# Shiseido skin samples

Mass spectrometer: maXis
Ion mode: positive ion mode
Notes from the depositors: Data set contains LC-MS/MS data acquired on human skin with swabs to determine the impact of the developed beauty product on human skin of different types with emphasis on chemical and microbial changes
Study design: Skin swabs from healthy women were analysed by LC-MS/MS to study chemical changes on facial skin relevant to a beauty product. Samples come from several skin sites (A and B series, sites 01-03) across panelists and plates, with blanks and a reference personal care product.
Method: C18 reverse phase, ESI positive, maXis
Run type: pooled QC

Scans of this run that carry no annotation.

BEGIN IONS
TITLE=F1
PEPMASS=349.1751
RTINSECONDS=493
167.135 496
229.083 159
321.854 73
331.303 999
END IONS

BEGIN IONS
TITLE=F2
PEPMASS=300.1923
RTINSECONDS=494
177.114 136
184.894 85
195.120 209
252.863 26
253.872 138
258.917 89
283.176 999
283.299 202
END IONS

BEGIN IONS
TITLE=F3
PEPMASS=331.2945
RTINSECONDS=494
77.006 139
117.073 293
190.902 136
242.958 121
245.230 101
246.879 141
284.818 111
329.064 91
329.152 138
331.297 999
END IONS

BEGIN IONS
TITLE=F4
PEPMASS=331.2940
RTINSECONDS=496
113.018 648
135.082 297
148.083 493
151.092 446
231.085 333
254.833 297
302.820 416
313.293 999
313.321 357
329.175 505
END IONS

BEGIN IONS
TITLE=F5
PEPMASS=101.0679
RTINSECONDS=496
100.507 151
101.071 999
END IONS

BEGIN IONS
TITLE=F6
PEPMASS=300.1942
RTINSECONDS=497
131.070 240
162.903 302
177.112 179
184.876 161
194.981 268
261.917 175
280.909 89
283.176 999
283.900 72
285.179 292
END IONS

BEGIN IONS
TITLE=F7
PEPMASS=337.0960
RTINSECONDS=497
234.908 217
243.852 117
306.865 134
318.122 70
335.170 331
337.095 999
END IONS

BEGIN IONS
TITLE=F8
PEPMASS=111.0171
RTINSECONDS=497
91.945 152
109.016 999
END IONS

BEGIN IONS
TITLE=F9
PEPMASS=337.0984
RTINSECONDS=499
117.899 209
259.199 872
293.189 999
299.839 848
316.236 872
335.161 883
335.186 592
END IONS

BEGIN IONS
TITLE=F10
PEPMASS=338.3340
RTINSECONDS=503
125.132 874
138.904 728
149.130 884
152.871 936
175.149 999
303.306 635
336.208 864
END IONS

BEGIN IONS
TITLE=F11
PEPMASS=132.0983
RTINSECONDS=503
86.094 215
91.007 320
91.963 84
106.011 163
115.963 289
132.099 999
END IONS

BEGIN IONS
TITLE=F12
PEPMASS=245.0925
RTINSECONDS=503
107.967 911
124.086 999
186.101 725
205.056 911
END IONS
